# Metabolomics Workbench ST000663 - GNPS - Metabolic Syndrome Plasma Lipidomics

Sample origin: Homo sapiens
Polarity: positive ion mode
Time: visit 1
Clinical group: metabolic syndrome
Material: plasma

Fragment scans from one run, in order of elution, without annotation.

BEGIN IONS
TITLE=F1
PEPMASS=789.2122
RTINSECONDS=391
124.9992 5
184.0735 100
185.0770 39
186.0779 32
187.0804 7
729.4836 18
731.6053 4
734.5658 6
759.5788 4
772.5999 7
773.5888 32
774.5912 32
775.5989 6
784.5786 10
785.5727 7
785.5949 22
786.5728 10
786.5919 15
787.5416 5
787.5887 15
END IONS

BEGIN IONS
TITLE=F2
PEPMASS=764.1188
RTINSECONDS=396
184.0746 100
185.0773 34
186.0788 21
579.5331 24
735.5714 9
736.5750 12
742.5717 46
743.5750 5
753.5804 5
END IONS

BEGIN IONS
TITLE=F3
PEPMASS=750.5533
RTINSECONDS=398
364.2636 5
365.2632 7
385.2733 8
386.2785 16
387.2804 12
609.5214 100
END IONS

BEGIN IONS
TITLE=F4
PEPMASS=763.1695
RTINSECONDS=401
124.9999 4
184.0734 100
185.0761 31
186.0774 13
END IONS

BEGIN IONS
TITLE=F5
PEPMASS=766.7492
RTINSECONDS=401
184.0731 37
625.5172 100
END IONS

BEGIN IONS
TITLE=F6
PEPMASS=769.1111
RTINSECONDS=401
184.0736 61
760.5820 100
END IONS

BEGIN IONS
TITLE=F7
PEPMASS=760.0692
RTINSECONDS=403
184.0740 100
185.0763 6
END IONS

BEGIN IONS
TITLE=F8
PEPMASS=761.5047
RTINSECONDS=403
125.0008 5
184.0739 100
185.0768 20
759.1366 5
END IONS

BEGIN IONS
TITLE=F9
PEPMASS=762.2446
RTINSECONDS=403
125.0007 4
184.0739 100
185.0769 20
END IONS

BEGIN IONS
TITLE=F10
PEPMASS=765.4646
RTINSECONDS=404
124.9971 5
184.0730 100
185.0777 59
186.0759 35
187.0756 13
579.5327 41
579.5598 6
580.5291 47
580.5439 20
734.5644 7
751.5824 21
760.5912 18
761.5815 53
762.5775 18
762.6048 18
763.5764 11
END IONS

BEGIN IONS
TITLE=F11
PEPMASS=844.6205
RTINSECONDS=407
184.0730 35
786.5968 100
834.5934 16
835.6031 9
836.6036 12
844.6201 96
END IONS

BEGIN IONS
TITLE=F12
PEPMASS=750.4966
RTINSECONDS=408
203.1799 5
292.3011 5
361.2743 100
364.2617 11
387.2897 33
390.2773 64
484.2805 9
609.5222 51
732.5319 6
END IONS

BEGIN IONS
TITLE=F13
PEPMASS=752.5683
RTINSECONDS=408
361.2739 20
362.2774 33
363.2813 20
387.2848 4
388.2929 10
389.2939 5
390.2756 16
391.2797 21
392.2835 12
610.5277 8
611.5366 100
END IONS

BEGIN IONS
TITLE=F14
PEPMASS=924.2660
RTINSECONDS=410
223.0686 9
267.0035 24
281.0485 15
285.0024 5
299.0622 40
341.0169 55
355.0691 89
371.0966 47
371.1136 57
429.0915 92
445.1117 12
445.1251 18
519.1359 26
810.6011 33
889.2387 69
924.2717 100
END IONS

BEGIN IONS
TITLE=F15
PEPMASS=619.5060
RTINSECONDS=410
255.1095 1
281.1668 2
297.1432 9
297.1605 5
299.1669 7
337.2214 3
339.1932 2
341.1989 2
351.2142 2
353.2081 18
395.2524 6
423.2861 2
479.3442 2
479.3628 2
507.3840 11
535.4288 1
563.4474 15
573.4599 3
591.4659 6
591.4865 4
601.4927 4
619.5075 100
END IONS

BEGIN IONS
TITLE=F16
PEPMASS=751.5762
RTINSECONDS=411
133.0994 5
203.1798 8
204.1807 10
269.2283 6
270.2287 5
293.3063 9
331.2810 5
361.2725 100
362.2768 94
364.2589 5
365.2561 5
387.2922 12
388.2929 17
390.2776 69
391.2809 44
484.2819 8
485.2896 15
609.5189 10
610.5253 70
610.5637 10
733.5363 16
END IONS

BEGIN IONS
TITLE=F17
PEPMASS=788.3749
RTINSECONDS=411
125.0006 4
184.0736 100
185.0763 18
END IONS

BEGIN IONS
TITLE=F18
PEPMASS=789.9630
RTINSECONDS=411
125.0001 4
184.0736 100
185.0767 46
186.0778 32
787.0737 5
END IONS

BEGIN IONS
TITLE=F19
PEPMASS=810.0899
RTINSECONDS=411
184.0736 100
END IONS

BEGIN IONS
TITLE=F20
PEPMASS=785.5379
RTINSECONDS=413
184.0732 100
185.0768 9
END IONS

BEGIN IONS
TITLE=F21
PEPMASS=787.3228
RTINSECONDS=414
125.0003 7
184.0734 100
185.0759 7
END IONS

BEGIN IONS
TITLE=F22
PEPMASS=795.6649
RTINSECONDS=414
184.0735 27
786.5980 100
787.6016 77
END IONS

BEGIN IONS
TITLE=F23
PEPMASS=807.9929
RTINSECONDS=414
184.0735 49
786.5982 100
787.6017 91
END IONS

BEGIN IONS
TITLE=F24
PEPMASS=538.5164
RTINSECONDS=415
147.0656 15
149.0443 13
221.0841 9
236.2383 15
252.2669 8
264.2683 63
281.0510 75
282.0524 39
283.0485 100
299.0625 18
300.0650 10
301.0593 25
326.9693 13
327.9648 8
328.9631 25
343.0157 16
416.0374 11
417.0356 49
505.1053 97
520.5111 79
521.1401 70
538.5215 13
END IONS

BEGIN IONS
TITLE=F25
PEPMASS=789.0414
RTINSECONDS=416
125.0003 5
184.0735 100
185.0765 41
186.0781 17
786.0775 8
END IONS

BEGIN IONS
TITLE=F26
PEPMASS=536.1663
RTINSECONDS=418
73.0486 5
147.0659 14
149.0463 7
221.0843 7
223.0634 4
265.0181 8
281.0510 100
299.0614 20
326.9652 28
341.0217 17
415.0356 33
503.1075 35
519.1353 32
536.1610 93
END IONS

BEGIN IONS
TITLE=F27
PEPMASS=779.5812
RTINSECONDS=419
184.0746 7
389.2957 3
637.5579 5
638.5555 60
721.5914 14
721.6201 3
744.5654 2
772.5392 2
779.5731 100
END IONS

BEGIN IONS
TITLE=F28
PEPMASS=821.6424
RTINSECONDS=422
184.0734 27
812.6130 100
813.6166 79
END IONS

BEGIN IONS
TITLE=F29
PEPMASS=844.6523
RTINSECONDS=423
184.0737 29
659.5963 8
786.5930 100
END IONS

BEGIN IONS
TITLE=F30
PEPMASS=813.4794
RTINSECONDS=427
184.0739 100
185.0767 13
END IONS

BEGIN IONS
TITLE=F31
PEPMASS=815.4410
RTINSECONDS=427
184.0733 100
185.0765 25
186.0776 12
795.6060 5
800.6117 30
812.6194 29
END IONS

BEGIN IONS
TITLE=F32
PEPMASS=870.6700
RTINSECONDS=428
184.0738 12
812.6114 100
870.6602 21
END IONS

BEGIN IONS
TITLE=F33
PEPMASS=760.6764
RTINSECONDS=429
184.0740 100
185.0770 22
742.6280 6
END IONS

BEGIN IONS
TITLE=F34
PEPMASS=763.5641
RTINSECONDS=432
184.0737 100
185.0762 15
END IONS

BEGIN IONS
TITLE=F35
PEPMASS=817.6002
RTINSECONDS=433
184.0729 91
465.3438 11
758.4984 10
759.6332 65
796.6431 5
815.0193 5
817.5901 100
END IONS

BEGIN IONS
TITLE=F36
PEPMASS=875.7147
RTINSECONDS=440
184.0747 18
788.6135 100
END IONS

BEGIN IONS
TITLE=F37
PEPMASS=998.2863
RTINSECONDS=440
221.0874 2
268.9835 1
281.0496 7
285.0131 3
341.0237 5
355.0706 22
371.0997 26
371.1307 3
392.2927 2
429.0934 26
445.1072 5
445.1320 9
503.1062 13
519.1451 6
577.1143 4
920.6014 2
963.2513 28
998.2850 100
END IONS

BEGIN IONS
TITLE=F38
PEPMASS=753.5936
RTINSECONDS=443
203.1787 5
294.3142 4
295.3180 4
307.3002 6
308.3030 4
361.2734 93
362.2765 100
392.2914 66
393.2954 50
484.2820 7
485.2861 10
611.5389 6
612.5412 62
735.5536 8
END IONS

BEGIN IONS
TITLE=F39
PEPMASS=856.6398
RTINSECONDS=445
184.0731 22
796.6471 2
798.6125 2
798.6472 18
848.6361 2
848.6649 2
856.6394 100
END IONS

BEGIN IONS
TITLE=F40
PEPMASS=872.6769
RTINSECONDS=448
184.0739 16
814.6271 100
END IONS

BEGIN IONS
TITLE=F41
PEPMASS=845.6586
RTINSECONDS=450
184.0746 35
369.3609 19
370.3533 34
441.3022 5
662.5657 14
758.5768 20
786.5214 9
786.5609 60
786.5965 21
787.5764 30
787.5939 97
787.6229 100
787.6857 23
824.9647 6
845.6703 36
END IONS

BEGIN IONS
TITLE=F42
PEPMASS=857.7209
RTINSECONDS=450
184.0725 20
799.6600 100
857.7209 13
END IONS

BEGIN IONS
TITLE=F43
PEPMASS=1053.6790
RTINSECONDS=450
211.1321 4
219.1739 25
453.3026 3
582.3187 12
604.2924 3
744.3737 2
744.4189 7
752.4611 6
766.4066 4
800.4680 10
800.5109 4
808.5240 6
822.4561 3
850.4448 2
906.5046 5
924.5388 7
962.5890 11
980.6113 9
1018.6509 40
1036.6382 9
1036.6786 8
1053.6853 100
END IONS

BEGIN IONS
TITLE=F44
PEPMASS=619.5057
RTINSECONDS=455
243.1052 2
269.1526 1
297.1484 17
299.1635 1
353.2080 1
507.3762 2
535.4555 1
562.4333 2
563.4427 22
591.4795 1
619.5066 100
END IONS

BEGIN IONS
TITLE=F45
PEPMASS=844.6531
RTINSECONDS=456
184.0738 15
664.6237 9
682.6340 18
785.5448 14
786.5985 100
END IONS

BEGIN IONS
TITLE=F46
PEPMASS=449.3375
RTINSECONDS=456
59.0639 67
162.9471 16
262.2537 28
410.3112 42
419.3118 100
419.8070 5
419.8171 8
449.3355 55
END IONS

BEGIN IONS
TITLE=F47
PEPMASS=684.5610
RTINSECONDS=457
213.1689 4
225.0463 4
265.2497 5
269.2271 4
293.2266 10
311.2351 14
337.2750 9
339.2909 96
341.0191 8
355.0690 9
361.2831 6
385.2724 11
387.2867 6
429.0894 11
649.5156 67
667.4650 14
667.5122 11
667.5410 20
684.5546 100
END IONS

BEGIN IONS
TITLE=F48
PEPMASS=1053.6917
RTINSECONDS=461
211.1323 8
219.1761 63
442.1841 4
724.3763 6
744.4305 4
993.6536 15
1018.6653 7
1053.6915 100
END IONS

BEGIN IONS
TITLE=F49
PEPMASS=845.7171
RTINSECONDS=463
184.0743 19
787.6701 100
845.7156 15
END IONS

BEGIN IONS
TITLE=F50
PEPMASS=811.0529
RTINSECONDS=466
184.0728 11
626.5889 7
627.5861 55
750.5771 7
751.5784 100
END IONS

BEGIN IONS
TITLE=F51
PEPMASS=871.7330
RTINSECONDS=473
184.0735 19
813.6804 100
871.7299 11
END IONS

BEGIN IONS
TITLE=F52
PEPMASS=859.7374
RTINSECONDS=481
184.0732 21
801.6805 100
END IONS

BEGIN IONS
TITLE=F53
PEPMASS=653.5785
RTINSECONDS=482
59.0634 47
465.2560 2
479.4095 3
618.5347 3
620.5161 29
635.6167 2
651.5527 2
653.5775 100
END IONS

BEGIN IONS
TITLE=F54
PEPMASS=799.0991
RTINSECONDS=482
149.0246 35
149.1371 8
167.0355 13
184.0718 44
278.2852 48
391.2755 33
391.2933 30
577.5334 4
600.6006 38
602.6100 13
618.6181 66
619.5056 13
737.0690 9
738.0714 14
780.6655 100
780.6932 27
799.0909 10
END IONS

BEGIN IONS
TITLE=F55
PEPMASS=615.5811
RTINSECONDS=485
313.2747 8
314.2762 12
315.2850 7
316.2868 6
340.2902 13
341.2959 6
342.3034 6
578.5191 10
579.5230 21
580.5237 100
END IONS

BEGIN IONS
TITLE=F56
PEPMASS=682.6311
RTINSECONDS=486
59.0621 5
88.1140 37
339.2924 20
339.3103 5
369.3446 7
440.2060 5
496.2694 5
497.2697 11
497.2886 11
552.3239 4
553.3309 14
603.5246 14
609.3957 36
647.5452 10
647.5648 11
664.6144 20
665.4606 93
665.5454 7
682.6284 100
END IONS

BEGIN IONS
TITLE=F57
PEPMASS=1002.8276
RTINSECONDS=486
149.0235 13
279.1598 8
313.2737 7
339.2917 7
391.2843 100
577.5188 74
595.5353 6
612.5561 43
1002.8365 14
END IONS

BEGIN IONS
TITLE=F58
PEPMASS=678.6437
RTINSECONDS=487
59.0628 16
175.1051 2
184.0721 1
197.0824 2
198.0848 4
199.0893 1
379.2776 2
381.2977 3
428.3633 1
488.4229 4
580.5302 6
598.4775 3
602.5873 7
618.5131 2
620.5009 3
643.4907 5
660.5161 3
660.6215 6
661.4377 2
661.5143 3
661.5469 2
678.6485 100
END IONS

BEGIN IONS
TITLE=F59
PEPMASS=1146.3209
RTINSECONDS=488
147.0642 1
223.0628 1
281.0534 4
299.0662 2
341.0166 5
355.0728 11
371.1001 15
429.0891 13
445.1137 10
503.1038 5
519.1395 2
633.6475 1
834.6689 4
835.1688 17
835.6746 31
836.1783 10
836.2309 2
978.6328 4
1111.2836 12
1111.3446 3
1146.3176 100
END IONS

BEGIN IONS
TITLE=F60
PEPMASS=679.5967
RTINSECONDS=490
59.0634 34
679.5900 100
END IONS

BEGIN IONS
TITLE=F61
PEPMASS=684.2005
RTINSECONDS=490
147.0644 2
207.0297 2
221.0838 6
281.0532 5
295.1040 2
341.0164 22
355.0701 14
359.0322 5
400.9872 3
429.0883 33
475.0000 1
489.0508 2
684.2005 100
END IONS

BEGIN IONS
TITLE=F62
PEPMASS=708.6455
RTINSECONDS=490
88.1150 79
336.1901 11
593.5547 15
667.2227 24
667.2516 64
690.5373 16
708.6450 100
END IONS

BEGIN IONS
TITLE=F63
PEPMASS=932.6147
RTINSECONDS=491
184.0725 11
219.1741 69
255.1354 38
311.1980 26
311.2276 4
658.3823 6
874.6632 57
876.5505 100
890.6476 14
END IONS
